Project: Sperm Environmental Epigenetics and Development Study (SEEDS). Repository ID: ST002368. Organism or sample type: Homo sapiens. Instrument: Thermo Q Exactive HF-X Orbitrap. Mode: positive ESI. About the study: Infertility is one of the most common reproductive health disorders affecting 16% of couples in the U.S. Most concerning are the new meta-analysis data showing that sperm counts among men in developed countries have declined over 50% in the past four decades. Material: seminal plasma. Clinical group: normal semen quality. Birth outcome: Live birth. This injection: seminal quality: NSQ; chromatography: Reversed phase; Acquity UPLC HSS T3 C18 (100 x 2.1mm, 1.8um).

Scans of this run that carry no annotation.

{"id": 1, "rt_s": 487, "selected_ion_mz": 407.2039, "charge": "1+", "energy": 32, "MZ": [407.2041,389.1937], "relInt": [999,47]}

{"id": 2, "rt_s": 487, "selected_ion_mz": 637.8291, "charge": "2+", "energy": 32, "MZ": [120.0810,233.1650,129.1024,136.0759,110.0715,261.1594,130.0864,101.0709,245.0766,175.1078,176.1084,695.3470,203.1018,744.8841,185.0915,266.1243,102.0551,185.1644,694.8512,801.4214,358.1595,249.0939], "relInt": [999,591,451,391,321,232,182,168,156,131,121,121,115,105,102,100,98,98,96,92,92,92]}

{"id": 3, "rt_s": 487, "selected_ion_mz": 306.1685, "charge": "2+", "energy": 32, "MZ": [86.0965,213.0986,110.0718,141.1021,312.1665,498.2420,237.1358,159.0926,187.0875,219.8677,423.2145,195.0875,214.1014,272.1758,138.0667,166.0620,294.5509,94.6148,174.0688,69.3359,145.3935,58.0346], "relInt": [999,728,530,227,192,179,143,102,97,77,73,73,68,62,54,52,50,48,46,45,43,41]}

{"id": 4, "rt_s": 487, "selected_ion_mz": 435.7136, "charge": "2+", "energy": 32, "MZ": [203.1032,70.0654,355.1268,537.2330,244.0941,185.0938,227.0682,86.0967,110.0716,426.2070,183.1181,327.1291,156.0794,84.0445,316.1883,129.0663,181.0637,91.4159,144.8270,126.7276,196.0280,70.4475], "relInt": [999,839,310,224,216,156,137,129,125,104,95,92,80,79,67,66,63,62,61,58,58,58]}

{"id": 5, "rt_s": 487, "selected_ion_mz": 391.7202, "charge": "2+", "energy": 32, "MZ": [149.0235,248.1110,136.0763,86.0964,88.0394,373.1612,137.0798,276.1075,247.1077,110.0720,167.0346,315.1972,71.0854,84.0449,651.3384,275.1015,249.1096,216.8335,297.1838,251.1480,374.1609,234.1247], "relInt": [999,586,427,371,357,319,276,250,243,186,161,126,107,105,94,90,85,85,74,72,71,69]}

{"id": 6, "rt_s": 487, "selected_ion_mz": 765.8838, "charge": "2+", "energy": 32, "MZ": [110.0715,120.0810,129.1023,136.0757,765.8745,195.0868,379.2014,245.0779,233.1641,761.6213,201.1232,761.3698,695.3351,266.1242,358.1628,226.1199,1139.0403,243.1420,979.9974,786.3801,1138.5516,217.0834], "relInt": [999,691,579,549,479,221,170,166,165,156,152,147,129,124,120,119,106,106,104,102,100,99]}

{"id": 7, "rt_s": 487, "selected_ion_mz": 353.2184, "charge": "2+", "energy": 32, "MZ": [353.2237,110.0710,232.1425,344.2137,446.3107,185.1034,346.0775,215.1144,136.1053,203.0966,78.7423,70.0651,97.4452,72.4125,541.5936,88.3969], "relInt": [999,328,273,142,108,98,55,53,53,52,51,51,50,50,48,47]}

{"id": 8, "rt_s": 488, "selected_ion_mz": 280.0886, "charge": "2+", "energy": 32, "MZ": [280.0890,84.0445,136.0759,86.0964,247.1074,221.0179,206.0711,286.0634,224.5734,289.0941,448.1359,104.1071,303.0847,188.0586,350.1351,356.0934,107.0485,231.0978,275.0980,170.0475,224.0783,299.0598], "relInt": [999,368,250,201,173,156,130,109,98,89,89,86,66,65,62,60,54,53,48,40,36,35]}

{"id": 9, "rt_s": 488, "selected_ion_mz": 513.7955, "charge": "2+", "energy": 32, "MZ": [513.7950,129.1022,84.0810,204.1333,197.1266,86.0967,240.1307,130.0864,110.0714,102.0554,545.3281,84.0447,315.1702,147.1133,136.0763,432.2482,186.1238,333.1786,129.1222,595.3500,593.2838,536.7405], "relInt": [999,516,277,217,115,113,111,96,96,94,73,73,72,67,66,58,55,54,41,36,36,34]}

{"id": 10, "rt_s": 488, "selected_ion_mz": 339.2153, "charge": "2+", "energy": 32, "MZ": [84.0808,321.1722,110.0715,428.2811,202.8744,136.0749,310.9268,199.0187,57.6156,58.8464], "relInt": [999,657,606,565,388,247,215,212,199,198]}

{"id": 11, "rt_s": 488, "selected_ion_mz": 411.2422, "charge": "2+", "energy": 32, "MZ": [193.0367,391.1713,373.1608,110.0717,393.1140,69.7981,129.1010,111.9393], "relInt": [999,830,762,715,493,434,377,374]}

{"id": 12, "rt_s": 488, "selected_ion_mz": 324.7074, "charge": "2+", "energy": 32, "MZ": [324.7075,315.7021,110.0714,175.1190,316.2037,156.5927,312.1772,306.6957,70.0652,112.0873,428.2935,307.2004,446.2993,116.0703,292.7020,306.2090,156.0764,159.1173,294.1667,158.0930,147.5888,60.0560], "relInt": [999,698,292,284,246,215,129,117,103,82,62,53,45,43,37,36,36,36,34,33,30,25]}

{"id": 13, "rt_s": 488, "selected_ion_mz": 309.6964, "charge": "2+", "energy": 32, "MZ": [110.0714,300.6909,309.6967,84.0808,317.2130,301.1937,284.1722,299.2016,156.0769,291.6855,426.2744,266.1623,130.0863,129.1022,147.1124,292.1850,472.2772,185.0966,281.1896,248.1517,111.0741,318.2139], "relInt": [999,662,572,477,264,259,247,241,230,223,205,195,157,147,136,82,74,63,61,54,49,49]}

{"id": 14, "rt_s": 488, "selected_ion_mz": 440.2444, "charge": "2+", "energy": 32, "MZ": [84.0808,129.1022,446.3008,324.1800,134.0452,110.0708,88.0392,382.7287,86.0966,531.3179,431.7340,600.3418,447.3054,431.2413,185.1656,116.0344,618.3470,81.0701,428.2906,278.1761,422.2502,422.1292], "relInt": [999,921,720,672,391,295,230,226,209,196,193,159,155,148,130,126,126,117,114,112,92,90]}

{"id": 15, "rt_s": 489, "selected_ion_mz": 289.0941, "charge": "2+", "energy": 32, "MZ": [280.0897,271.1688,302.7784,243.0896,86.0957,131.0862,402.6083,458.4406], "relInt": [999,423,341,258,245,237,225,188]}

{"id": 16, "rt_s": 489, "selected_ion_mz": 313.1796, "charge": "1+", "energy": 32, "MZ": [299.0617,313.1821,91.0544,281.0517,295.1714,283.0295,149.0233,300.0623,297.0435,277.1575,211.1128,267.0031,229.1218,265.0224,302.7853,188.0516,89.9403,54.9553,145.0990,131.0853,267.1741,95.0859], "relInt": [999,520,274,248,167,132,119,100,69,63,57,52,43,42,41,36,35,35,34,34,33,33]}

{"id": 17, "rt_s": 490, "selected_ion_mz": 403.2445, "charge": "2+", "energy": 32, "MZ": [110.0705,86.0961,70.0650,129.1045,145.1732,176.7809,189.6633,143.0803,135.0099], "relInt": [999,657,628,600,598,597,584,556,534]}

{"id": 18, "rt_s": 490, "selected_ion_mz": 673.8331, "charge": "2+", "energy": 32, "MZ": [469.1933,666.3207,582.2773,356.1086,129.1023,136.0757,765.3885,441.1982,243.1424,227.0663,226.1204,102.0550,503.2528,389.2103,130.0500,649.2956,147.0764,470.1956,681.3423,667.3229,209.0921,520.2513], "relInt": [999,629,553,545,458,351,341,329,263,242,235,225,205,199,170,166,144,139,136,133,123,107]}

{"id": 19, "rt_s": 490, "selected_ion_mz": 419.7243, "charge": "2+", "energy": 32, "MZ": [116.0708,70.0652,198.1499,385.2569,355.1237,484.3249,86.0965,244.0938,84.0446,227.0668,610.2859,112.0871,239.1512,181.0619,305.6523,723.3717,256.1781,225.1711,595.3499,157.1087,209.0564,297.1385], "relInt": [999,606,410,360,308,303,294,256,253,236,185,155,155,145,112,104,82,74,62,61,61,61]}

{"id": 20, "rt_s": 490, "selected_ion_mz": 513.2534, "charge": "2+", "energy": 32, "MZ": [110.0715,86.0964,136.0759,129.1020,536.7504,72.0812,201.1255,567.2692,84.0811,421.7176,253.0945,537.2411,84.0449,593.2943,479.2373,120.0817,91.0550,623.9821,567.5957,88.0393,705.3595,624.3051], "relInt": [999,965,778,366,327,254,254,236,217,169,161,151,146,137,137,109,103,100,96,95,94,89]}

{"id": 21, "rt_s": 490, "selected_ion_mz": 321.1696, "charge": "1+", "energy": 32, "MZ": [285.1491,321.1731,303.1621,243.1386,306.9383,183.1176,197.1339,151.0752,231.8057,104.1085], "relInt": [999,832,703,398,265,217,213,210,189,186]}

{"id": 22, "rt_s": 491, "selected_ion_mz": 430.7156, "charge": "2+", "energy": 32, "MZ": [430.7152,317.6876,838.4385,355.1235,70.0650,612.3815,110.0709,839.4333,227.0688,244.0910,414.1082,183.1132,327.1256,116.0711,72.0804,84.0444,84.0803], "relInt": [999,103,93,84,55,50,39,38,34,32,32,32,31,31,28,28,27]}

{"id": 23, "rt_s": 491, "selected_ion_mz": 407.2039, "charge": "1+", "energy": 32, "MZ": [407.2047,389.1979,302.8138,110.0718,215.9576,86.0968], "relInt": [999,50,36,33,24,21]}

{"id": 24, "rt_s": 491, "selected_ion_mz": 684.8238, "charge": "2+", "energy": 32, "MZ": [684.8255,787.3707,688.3017,356.1086,900.4586,469.1931,676.3152,102.0551,227.0671,130.0502,147.0760,441.1944,582.2745,620.8021,1108.5204,676.8165,788.3707,525.2390,110.0719,527.2644,378.0884,611.8027], "relInt": [999,99,89,80,71,69,58,50,48,44,34,30,29,29,27,26,25,25,25,24,24,23]}

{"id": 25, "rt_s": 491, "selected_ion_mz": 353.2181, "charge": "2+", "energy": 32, "MZ": [353.2188,344.2131,110.0714,185.1033,232.1407,344.7142,369.1992,315.7031,70.0654,446.2972,428.2939,112.0871,314.6892,215.1144,277.1422,159.1168,235.1186,324.7062,306.7007,99.0803,175.1192,301.2173], "relInt": [999,416,224,167,144,133,92,54,44,37,34,33,33,31,27,26,25,24,19,18,18,18]}

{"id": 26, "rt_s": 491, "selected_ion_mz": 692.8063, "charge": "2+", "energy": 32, "MZ": [692.8115,684.2962,110.0719,120.0809,129.1024,628.7788,684.7946,562.7526,620.2653,136.0759,507.2228,909.4431,619.7707,233.1667,101.0711,611.2636,329.6649,629.2823,922.9719,683.8063,579.7848,328.6581], "relInt": [999,129,93,73,68,67,56,51,50,49,42,42,40,39,39,39,38,36,33,32,32,32]}

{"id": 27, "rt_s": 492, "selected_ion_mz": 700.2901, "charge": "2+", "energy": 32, "MZ": [201.1236,852.1243,851.7878,852.4609,110.0715,101.0711,462.2975,649.2806,852.7945,809.4380,132.1021,809.1022,129.1023,649.7830,815.1148,809.7747,851.4533,229.1196,611.5898,245.1861,627.7593,814.7768], "relInt": [999,879,734,678,664,484,453,419,404,400,358,334,285,260,257,242,211,209,198,196,195,191]}

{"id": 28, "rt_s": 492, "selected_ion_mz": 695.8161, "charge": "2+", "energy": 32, "MZ": [695.8236,129.1023,136.0759,110.0714,686.8345,686.3307,687.3015,244.1312,631.7840,201.1232,226.1193,556.2975,266.1259,249.0968,690.3316,685.8144,687.8130,983.4784,120.0809,582.7842,522.2172,673.3069], "relInt": [999,282,182,165,91,67,65,49,48,45,45,42,42,40,39,37,36,35,34,34,33,33]}

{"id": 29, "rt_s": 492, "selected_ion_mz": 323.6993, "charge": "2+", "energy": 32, "MZ": [314.6945,323.6995,312.1786,175.1189,110.0714,315.1959,156.5930,317.2109,208.8837,218.8700,308.9339,70.0655,299.2012,291.1204,112.0870,426.2761,185.0985,294.1680,155.0896,313.1844,277.1451,305.6889], "relInt": [999,866,513,489,442,330,315,202,157,133,123,123,121,90,90,78,73,73,69,68,67,67]}

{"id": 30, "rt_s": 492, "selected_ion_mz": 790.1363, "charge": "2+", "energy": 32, "MZ": [110.0714,513.7323,249.0973,619.7919,570.2751,129.1020,120.0814,155.0933,514.2313,269.1626,266.1249,570.7658,620.3057,136.0754,959.9606,960.4546,195.0858,903.4128,453.8934,221.1031,201.1232,676.8394], "relInt": [999,309,139,139,135,124,113,110,109,109,100,99,93,88,88,80,76,73,71,70,66,66]}

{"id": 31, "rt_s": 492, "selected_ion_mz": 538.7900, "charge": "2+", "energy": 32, "MZ": [538.7858,110.0714,494.2878,476.2763,84.0442,86.0960,136.0763,133.0613,477.2734,232.1418,446.3011,495.2898,84.0805,88.0391,237.1248,472.7553,129.1012,677.9814,529.7744,244.0920,536.7444,359.2178], "relInt": [999,666,608,426,258,203,171,170,149,148,145,141,132,118,105,99,95,87,87,86,86,84]}

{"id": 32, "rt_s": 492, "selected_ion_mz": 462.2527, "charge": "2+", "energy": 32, "MZ": [84.0445,110.0714,130.0499,444.2840,147.0760,101.0712,102.0556,456.5310,86.0963,84.0806,515.2531,447.1983,620.2641,628.7688,619.7697,447.5302,507.2240,435.5203,88.0390,562.7565,450.8629,452.2236], "relInt": [999,542,444,402,298,201,195,183,177,142,132,127,126,117,114,109,107,101,97,96,94,94]}

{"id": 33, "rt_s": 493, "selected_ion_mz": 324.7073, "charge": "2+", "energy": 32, "MZ": [315.1959,110.0711,175.1181,324.7032,312.1766,315.6990,313.1816,218.8654,220.8862,70.0652,187.1078,290.9566,208.8827,156.5930,300.2055,302.7678,84.6391,455.4429,202.8721,218.2520,154.9172,74.7322], "relInt": [999,501,487,408,354,337,271,256,250,225,210,202,202,197,177,176,159,158,149,147,146,141]}

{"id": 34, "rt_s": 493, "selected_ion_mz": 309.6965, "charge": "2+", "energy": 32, "MZ": [229.0858,208.8842,262.8943,135.0442,110.0709,218.8669,190.8717,72.9371,263.9047,217.1203,236.8828,363.5481,230.0906,156.0768,224.8800,55.9343], "relInt": [999,476,388,372,357,306,274,216,211,211,166,162,159,147,146,129]}

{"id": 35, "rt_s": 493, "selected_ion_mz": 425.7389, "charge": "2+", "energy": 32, "MZ": [170.0598,425.7366,417.2276,159.0911,110.0709,408.2282,132.0811,402.7420,249.1466,565.3246,84.0797,72.0805,417.7326,302.7950,130.0656,664.3698,216.1467,407.1902,102.3725], "relInt": [999,699,610,550,456,340,300,282,252,195,191,185,178,175,174,156,153,146,129]}

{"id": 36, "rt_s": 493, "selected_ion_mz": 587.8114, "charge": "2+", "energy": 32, "MZ": [587.8116,84.0809,120.0808,129.1023,231.1127,460.2810,110.0716,84.0445,147.1131,458.7599,130.0860,332.1953,86.0969,235.1212,315.1933,442.2726,136.0763,585.3301,186.0913,567.3163,201.1252,333.2072], "relInt": [999,199,168,160,140,106,98,73,63,59,56,48,46,41,39,39,36,35,35,31,28,28]}

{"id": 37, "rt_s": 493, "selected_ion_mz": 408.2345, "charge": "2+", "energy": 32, "MZ": [86.0964,132.1019,84.0445,128.0343,101.0713,571.2894,129.0662,171.1128,286.1428,245.1868,228.1338,443.2262,390.2214,554.2673,312.1324,460.2488,213.1124,320.1775,132.0808,216.0962,240.0982,208.1179], "relInt": [999,301,180,147,113,103,77,69,67,60,53,51,50,45,44,42,38,37,36,33,33,32]}

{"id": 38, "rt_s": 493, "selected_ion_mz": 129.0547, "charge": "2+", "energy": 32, "MZ": [115.0146,112.1122,84.0445,127.0346,113.0191,84.0807,133.0251,97.0038,96.9384,58.0654,95.0081,114.9481,132.9581,83.0683,72.0805,83.0851,67.9349,99.0033], "relInt": [999,398,220,207,177,163,108,60,43,32,27,25,23,23,22,13,12,11]}

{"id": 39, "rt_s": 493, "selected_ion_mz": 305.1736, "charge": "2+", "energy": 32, "MZ": [218.8684,220.8839,259.1422,202.8732,275.1235,219.8717,296.1692,287.1631,322.9540,308.9718,203.8824,234.8989,201.8667,165.2199,269.1494,157.5937,162.4881,62.9818,60.2663], "relInt": [999,827,713,503,372,263,244,230,226,190,165,164,150,144,140,135,125,124,118]}

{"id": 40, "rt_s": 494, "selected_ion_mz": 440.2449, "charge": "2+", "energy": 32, "MZ": [440.2449,84.0809,129.1023,446.3009,110.0706,134.0449,382.7326,88.0395,431.7343,531.3134,428.2928,618.3516,582.3287,600.3414,431.2376,195.0879,447.3050,116.0338,513.3105,383.2390,355.7214,570.3298], "relInt": [999,308,274,182,113,105,73,65,62,61,51,40,39,36,33,33,29,27,24,24,22,22]}

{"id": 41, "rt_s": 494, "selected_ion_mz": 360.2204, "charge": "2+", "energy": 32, "MZ": [360.2200,110.0714,74.0601,84.0808,426.2763,120.0657,351.2149,299.2018,129.1024,444.2874,317.2094,102.0545,351.7139,266.1591,342.2087,328.2108,248.1552,56.0494,427.2785,385.2197,84.0441,88.0390], "relInt": [999,433,327,210,210,188,179,144,136,110,108,93,90,68,65,64,62,61,60,58,57,50]}

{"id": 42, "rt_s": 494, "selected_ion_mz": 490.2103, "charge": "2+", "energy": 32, "MZ": [156.0773,110.0714,86.0964,640.2197,269.1571,201.1244,136.0766,70.0638,83.2817,85.9440,471.7812,412.1112,957.8390,110.1029], "relInt": [999,853,432,237,180,169,161,126,126,123,122,120,114,102]}

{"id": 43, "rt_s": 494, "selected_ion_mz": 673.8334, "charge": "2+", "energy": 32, "MZ": [110.0714,469.1944,129.1024,666.3243,136.0759,120.0806,582.2778,356.1078,130.0495,441.1942,102.0547,101.0707,765.3845,147.0768,201.1236,243.1425,503.2530,185.1642,226.1204,227.0663,608.7682,249.0983], "relInt": [999,684,678,538,450,425,411,315,290,225,224,215,207,207,196,191,164,157,152,150,137,124]}

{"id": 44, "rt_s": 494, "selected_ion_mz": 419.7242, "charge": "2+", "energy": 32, "MZ": [86.0965,116.0707,70.0652,724.3614,401.1938,385.2535,84.0449,171.1129,484.3260,667.3351,593.2659,132.1026,355.1255,227.0683,160.0354,610.2989,339.6812,87.0998,725.3720,565.2735,383.1916,244.0927], "relInt": [999,301,294,191,125,115,104,97,90,88,81,79,77,76,70,69,66,62,62,58,57,56]}

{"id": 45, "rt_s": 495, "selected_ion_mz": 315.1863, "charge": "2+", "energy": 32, "MZ": [306.1814,110.0715,156.0771,306.6827,297.1764,315.1894,275.1249,283.1779,297.6758,428.2906,202.1094,147.0715,283.6795,292.1804,159.1173,269.1837,247.1309,291.2327,99.0799,293.1330,276.1292,258.0976], "relInt": [999,752,404,347,338,260,241,226,96,82,71,67,58,56,55,49,48,42,38,37,33,32]}

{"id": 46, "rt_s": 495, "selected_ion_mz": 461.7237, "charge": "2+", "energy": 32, "MZ": [299.2007,416.2784,110.0714,317.2111,84.0445,570.2164,204.1405,102.0551,334.2258,378.1441,261.1583,249.1603,247.1450,426.2863,260.2012,332.2223,443.7153,84.0807,106.0499,417.2901,552.2094,263.1763], "relInt": [999,876,824,807,615,487,319,314,312,276,271,268,265,191,174,166,162,160,159,154,153,141]}

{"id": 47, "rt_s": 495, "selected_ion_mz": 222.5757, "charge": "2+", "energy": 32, "MZ": [225.0429,84.0444,227.0222,207.0318,215.5680,128.0364,172.0275,209.0113,190.0383,206.5632,329.0808,119.0313,116.0707,120.0812,137.0491,303.0987,347.0883], "relInt": [999,136,107,73,50,29,28,28,24,22,21,19,15,14,13,12,12]}

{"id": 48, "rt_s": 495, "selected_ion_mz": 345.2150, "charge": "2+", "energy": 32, "MZ": [345.2175,110.0715,336.2138,84.0810,426.2744,129.1028,299.2021,90.0552,317.2115,355.2064,266.1593,336.7122,249.1340,277.6876,309.6943,218.1500,582.3702,292.1834,427.2784,291.6880,327.2078,471.3020], "relInt": [999,940,584,544,433,373,308,300,278,227,200,177,162,150,124,118,112,108,99,86,85,83]}

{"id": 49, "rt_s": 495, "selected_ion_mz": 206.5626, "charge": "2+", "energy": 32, "MZ": [191.9717,177.9565,145.9667,127.9561,159.9461,163.9773,192.9696,141.9355,144.9589,178.9577,173.9617,83.9295,116.0524,84.9599,146.9677,102.9482,174.9924,146.9961,165.0070,119.9510,84.9377,128.9578], "relInt": [999,854,679,400,355,267,153,146,136,124,124,104,102,93,92,87,71,61,56,55,54,46]}

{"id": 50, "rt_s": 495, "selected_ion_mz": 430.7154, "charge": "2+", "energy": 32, "MZ": [412.1199,430.7178,416.1392,329.0797,289.0455,287.0312,232.0276,402.0940,172.0278,288.0394,110.0706,347.0887,151.9828,84.0439,259.9924,86.0959,124.3624,119.1587,62.7789], "relInt": [999,977,356,355,324,313,295,294,238,226,195,192,125,120,116,113,106,102,97]}

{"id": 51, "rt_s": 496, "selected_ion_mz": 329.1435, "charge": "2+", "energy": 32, "MZ": [311.1655,293.1558,69.0695,219.1014,201.0917,215.1066,251.1068,98.9835,227.1059,199.0759,172.0275,223.0709,241.0852,213.0911,81.0696,195.0791,231.1016,249.0943,159.0800,265.1604,99.0799,187.0755], "relInt": [999,419,339,313,298,266,240,235,230,230,221,209,198,196,172,167,151,145,139,129,126,124]}

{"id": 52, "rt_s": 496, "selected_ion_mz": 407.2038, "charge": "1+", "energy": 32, "MZ": [407.2038,389.1953,110.0713,86.0961], "relInt": [999,21,10,5]}

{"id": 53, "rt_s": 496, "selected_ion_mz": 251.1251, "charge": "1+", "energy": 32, "MZ": [206.9799,236.9899,188.9700,218.9794,98.9849,84.9595,174.9543,222.9789,204.9640,233.0768,65.0376,237.0323], "relInt": [999,763,577,515,174,115,114,104,95,81,80,75]}

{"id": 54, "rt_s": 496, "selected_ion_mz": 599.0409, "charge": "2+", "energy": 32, "MZ": [110.0714,599.0394,136.0757,84.0443,86.0966,209.1399,595.0319,594.7834,237.1342,182.0816,129.1022,595.2866,201.1226,164.1174,84.0809,165.0549,460.2768,83.0599,583.5302,587.7870,381.1654,101.0711], "relInt": [999,363,322,266,241,233,233,193,148,138,120,110,110,105,99,86,81,81,71,67,67,66]}

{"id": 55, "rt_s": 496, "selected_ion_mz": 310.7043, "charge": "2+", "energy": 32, "MZ": [310.7042,110.0714,84.0808,292.6939,301.6988,284.1709,301.2158,129.1025,302.2026,156.0769,428.2921,266.1599,293.2018,130.0867,147.1138,155.0929,446.3020,283.6902,269.6962,159.1167,400.2953,105.0702], "relInt": [999,797,730,613,442,264,185,178,170,167,160,159,147,103,93,88,84,68,60,57,51,44]}

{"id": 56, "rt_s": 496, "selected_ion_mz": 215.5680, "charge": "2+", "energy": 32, "MZ": [84.0445,168.9254,182.9029,182.9405,99.0809,84.0811,188.0240,200.9500,186.9351,84.9600,184.9120,201.0428,187.0271,215.5670,197.0957,141.1391,185.9024,127.1223,128.0371,72.9374,263.6127,155.0859], "relInt": [999,969,889,723,711,594,541,524,512,491,396,390,380,368,350,335,283,277,277,273,265,242]}

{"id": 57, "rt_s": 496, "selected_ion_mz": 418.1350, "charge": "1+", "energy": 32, "MZ": [418.1358,160.0348,321.0819,70.0652,91.0538,390.1444,110.0708,293.0881,84.0445,303.0735,86.0966,102.0548,325.1169,241.0989,258.8221,309.0648,307.0990], "relInt": [999,587,65,33,26,25,23,19,16,16,13,12,12,11,11,11,10]}

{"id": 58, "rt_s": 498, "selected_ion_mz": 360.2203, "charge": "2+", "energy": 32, "MZ": [360.2207,110.0714,74.0600,120.0662,84.0807,129.1024,351.2185,266.1577,102.0548,426.2803,444.2880,299.1985,317.2102,106.7965,220.7031,121.4481], "relInt": [999,421,236,222,198,190,188,155,133,130,109,99,89,83,78,77]}

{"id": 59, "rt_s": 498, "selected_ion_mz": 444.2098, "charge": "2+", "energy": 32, "MZ": [412.1175,430.1285,217.0819,329.0812,245.0762,643.3424,347.0900,181.0603,86.0965,133.0610,88.0393,530.2582,136.0753,318.1049,172.0283,155.0429,102.0548,303.0991,417.1753,626.3203,84.0443,199.0713], "relInt": [999,993,492,398,345,344,242,208,201,195,187,156,146,134,133,117,117,107,107,103,95,95]}

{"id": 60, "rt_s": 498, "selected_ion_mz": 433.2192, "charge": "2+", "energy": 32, "MZ": [133.0610,136.0759,245.0764,358.1608,217.0826,86.0965,296.1251,471.2412,87.0555,88.0393,279.0995,84.0810,72.0811,110.0711,130.0663,276.1688,84.0446,181.0604,199.1787,227.1757,185.1652,102.0550], "relInt": [999,820,610,463,322,269,211,210,181,164,132,77,74,72,65,63,62,55,55,52,51,51]}

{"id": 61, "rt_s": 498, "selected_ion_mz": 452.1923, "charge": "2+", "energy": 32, "MZ": [443.6799,407.6852,285.6514,341.6631,444.1837,350.1751,386.1640,372.1711,408.1873,306.1400,395.1748,400.1629,394.6784,321.6483,286.1525,342.1598,250.1339,341.1670,136.0752,330.1559,377.6572,434.2496], "relInt": [999,608,588,415,385,367,272,250,190,176,149,148,142,141,139,129,121,117,116,113,112,111]}

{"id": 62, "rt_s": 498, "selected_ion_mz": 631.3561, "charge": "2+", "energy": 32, "MZ": [631.3558,201.1236,460.2815,110.0714,129.1024,229.1179,120.0812,1033.5850,136.0760,919.5460,183.1139,622.8497,517.2977,156.1023,461.2859,622.3350,735.4185,141.1024,87.0551,88.0394,573.8469,343.1614], "relInt": [999,423,302,157,84,75,71,58,57,52,51,47,46,45,42,40,39,38,37,34,34,33]}

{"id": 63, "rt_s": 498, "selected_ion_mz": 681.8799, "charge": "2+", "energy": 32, "MZ": [681.8798,201.1235,460.2802,110.0714,461.2846,229.1173,129.1023,622.3557,672.8750,673.3777,141.1027,616.3708,1134.6561,183.1141,202.1263,442.2689,136.0758,120.0811,567.8273,156.1024,836.4724,1135.6367], "relInt": [999,459,357,179,86,68,57,55,53,50,50,43,40,40,38,38,35,32,32,32,31,29]}
